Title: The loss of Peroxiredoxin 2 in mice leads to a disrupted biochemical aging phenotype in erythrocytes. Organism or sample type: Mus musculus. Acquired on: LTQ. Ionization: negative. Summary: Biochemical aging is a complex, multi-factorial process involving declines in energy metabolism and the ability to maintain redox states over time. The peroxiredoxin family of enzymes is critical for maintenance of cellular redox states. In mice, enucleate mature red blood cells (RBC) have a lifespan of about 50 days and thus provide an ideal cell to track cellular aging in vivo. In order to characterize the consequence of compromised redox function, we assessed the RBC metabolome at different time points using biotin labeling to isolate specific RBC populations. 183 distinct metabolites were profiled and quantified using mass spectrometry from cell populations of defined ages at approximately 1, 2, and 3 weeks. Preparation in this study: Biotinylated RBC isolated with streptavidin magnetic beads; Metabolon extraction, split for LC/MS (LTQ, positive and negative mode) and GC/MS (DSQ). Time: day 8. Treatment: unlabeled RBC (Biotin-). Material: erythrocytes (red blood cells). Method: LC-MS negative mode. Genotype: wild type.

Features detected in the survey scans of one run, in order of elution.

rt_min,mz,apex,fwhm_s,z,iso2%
5.55,849.7,3.3e3,4,-,-
5.56,426.7,9.0e3,2,-,-
5.56,593.9,7.1e3,6,-,-
5.56,592.8,7.0e3,1,-,-
5.56,877.6,5.6e3,2,-,-
5.56,806.4,4.9e3,4,-,-
5.56,472.3,4.7e3,3,-,-
5.56,735.3,4.2e3,2,-,-
5.56,217.1,4.0e3,3,-,-
5.56,412.3,3.5e3,2,-,-
5.57,372.2,1.2e4,3,-,-
5.57,647.8,1.2e4,3,-,-
5.57,271.4,1.2e4,2,-,-
5.57,380.4,1.0e4,5,-,-
5.57,663.7,7.8e3,3,-,-
5.57,774.7,6.9e3,4,-,-
5.57,674.5,6.7e3,3,-,-
5.57,471.2,6.7e3,5,-,-
5.57,626.3,6.3e3,2,-,-
5.57,695.4,6.2e3,2,-,-
5.57,292.3,6.1e3,4,-,-
5.57,511.5,6.0e3,4,-,-
5.57,690.4,5.6e3,10,-,-
5.57,264.3,4.6e3,18,-,-
5.57,203.2,4.6e3,10,-,-
5.57,569.5,4.4e3,4,-,-
5.57,609.9,1.5e4,3,1,-
5.57,420.5,1.2e4,5,-,-
5.57,659.6,1.2e4,6,-,-
5.57,634.8,9.4e3,2,-,-
5.57,410.5,8.9e3,4,-,-
5.57,607.2,8.8e3,1,-,-
5.57,668.3,8.8e3,6,-,-
5.57,724.0,8.7e3,3,-,-
5.57,654.9,8.4e3,5,-,-
5.57,772.7,6.4e3,2,-,-
5.57,708.9,6.1e3,2,-,-
5.57,628.3,6.1e3,9,-,-
5.57,868.3,5.5e3,5,-,-
5.57,387.4,5.4e3,4,-,-
